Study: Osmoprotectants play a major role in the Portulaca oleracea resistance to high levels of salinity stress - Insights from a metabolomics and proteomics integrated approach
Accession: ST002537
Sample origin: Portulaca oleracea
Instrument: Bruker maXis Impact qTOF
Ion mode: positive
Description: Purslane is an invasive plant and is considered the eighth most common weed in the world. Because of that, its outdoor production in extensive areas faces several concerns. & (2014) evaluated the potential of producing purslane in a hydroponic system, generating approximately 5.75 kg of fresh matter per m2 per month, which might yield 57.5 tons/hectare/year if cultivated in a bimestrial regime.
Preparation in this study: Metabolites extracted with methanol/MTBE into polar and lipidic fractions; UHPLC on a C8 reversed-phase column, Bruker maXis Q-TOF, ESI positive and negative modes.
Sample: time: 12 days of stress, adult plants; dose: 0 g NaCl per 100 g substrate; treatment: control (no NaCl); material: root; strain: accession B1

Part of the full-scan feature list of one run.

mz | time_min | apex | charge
345.1 | 13.24 | 2.8e3 | -
193.0 | 13.24 | 1.6e4 | 1
211.0 | 13.24 | 9.7e3 | -
323.1 | 13.24 | 2.6e3 | -
118.1 | 13.37 | 8.8e3 | -
96.0 | 13.42 | 6.4e3 | -
304.3 | 13.57 | 2.7e3 | -
193.0 | 13.61 | 1.2e4 | -
394.1 | 13.61 | 2.5e3 | -
323.1 | 13.61 | 2.7e3 | -
211.0 | 13.62 | 7.5e3 | -
118.1 | 13.73 | 1.0e4 | -
288.3 | 13.78 | 3.3e3 | -
118.1 | 13.96 | 9.8e3 | -
118.1 | 13.98 | 9.7e3 | -
451.2 | 13.98 | 3.7e3 | -
118.1 | 14.02 | 1.1e4 | -
167.1 | 14.02 | 4.1e3 | -
256.9 | 14.07 | 3.2e3 | -
118.1 | 14.15 | 9.8e3 | -
306.1 | 14.17 | 1.7e4 | -
118.1 | 14.17 | 9.6e3 | -
481.1 | 14.18 | 2.5e3 | -
193.0 | 14.18 | 2.9e3 | -
479.1 | 14.19 | 5.9e3 | 1
396.1 | 14.19 | 4.7e3 | 1
118.1 | 14.20 | 1.0e4 | -
376.1 | 14.20 | 3.2e3 | -
742.2 | 14.20 | 2.5e3 | -
305.1 | 14.21 | 1.5e5 | 1
719.2 | 14.21 | 3.9e3 | 1
438.1 | 14.21 | 3.1e3 | -
194.1 | 14.21 | 3.0e3 | -
340.2 | 14.21 | 2.7e3 | -
456.1 | 14.21 | 2.8e3 | -
323.1 | 14.22 | 3.2e4 | 1
284.3 | 14.22 | 1.3e4 | 1
394.1 | 14.22 | 1.0e4 | 1
345.1 | 14.22 | 5.2e3 | -
721.2 | 14.22 | 2.9e3 | -
461.1 | 14.22 | 4.2e3 | -
361.1 | 14.22 | 2.4e3 | -
538.0 | 14.23 | 4.5e3 | 1
240.1 | 14.23 | 3.4e3 | -
175.1 | 14.24 | 3.1e3 | -
359.2 | 14.24 | 3.4e3 | -
354.3 | 14.25 | 5.9e3 | 1
118.1 | 14.28 | 1.1e4 | -
107.0 | 14.28 | 4.1e3 | -
118.1 | 14.32 | 1.1e4 | -
451.2 | 14.36 | 3.5e3 | -
118.1 | 14.38 | 1.0e4 | -
108.5 | 14.40 | 1.6e4 | -
118.1 | 14.41 | 9.8e3 | -
98.0 | 14.43 | 9.5e3 | -
111.0 | 14.46 | 3.5e3 | -
162.0 | 14.46 | 2.5e3 | -
109.5 | 14.47 | 7.0e3 | -
245.9 | 14.47 | 2.7e3 | -
443.2 | 14.51 | 2.4e3 | -
118.1 | 14.52 | 1.1e4 | -
243.9 | 14.52 | 5.5e3 | -
233.9 | 14.53 | 2.9e3 | -
99.5 | 14.54 | 1.4e4 | -
88.0 | 14.56 | 1.5e4 | -
100.5 | 14.58 | 6.7e3 | -
97.0 | 14.59 | 2.3e4 | -
144.0 | 14.60 | 3.1e3 | -
296.3 | 14.60 | 2.3e3 | -
149.0 | 14.62 | 3.0e3 | -
118.1 | 14.62 | 1.1e4 | -
116.0 | 14.62 | 3.6e3 | -
149.0 | 14.66 | 3.6e3 | -
118.1 | 14.67 | 8.9e3 | -
256.9 | 14.67 | 3.3e3 | -
106.0 | 14.71 | 8.2e3 | -
89.0 | 14.72 | 6.1e3 | -
284.3 | 14.72 | 2.8e3 | -
261.9 | 14.74 | 6.4e3 | -
118.1 | 14.77 | 8.6e3 | -
316.3 | 14.77 | 2.4e3 | -
118.1 | 14.80 | 8.3e3 | -
284.9 | 14.81 | 2.9e3 | -
124.1 | 14.86 | 3.4e3 | -
118.1 | 14.87 | 8.3e3 | -
263.9 | 14.87 | 2.7e3 | -
365.1 | 14.87 | 2.8e3 | -
313.2 | 14.89 | 2.5e3 | -
335.3 | 14.89 | 2.9e3 | -
118.1 | 14.90 | 8.3e3 | -
357.3 | 14.90 | 2.8e3 | -
338.3 | 14.92 | 1.9e4 | 1
167.0 | 14.93 | 4.3e3 | -
220.0 | 14.97 | 3.2e3 | -
124.1 | 14.98 | 3.5e3 | -
329.2 | 15.00 | 5.3e3 | -
141.1 | 15.00 | 2.6e3 | -
124.1 | 15.00 | 3.5e3 | -
307.2 | 15.01 | 3.9e3 | -
284.3 | 15.03 | 2.4e3 | -
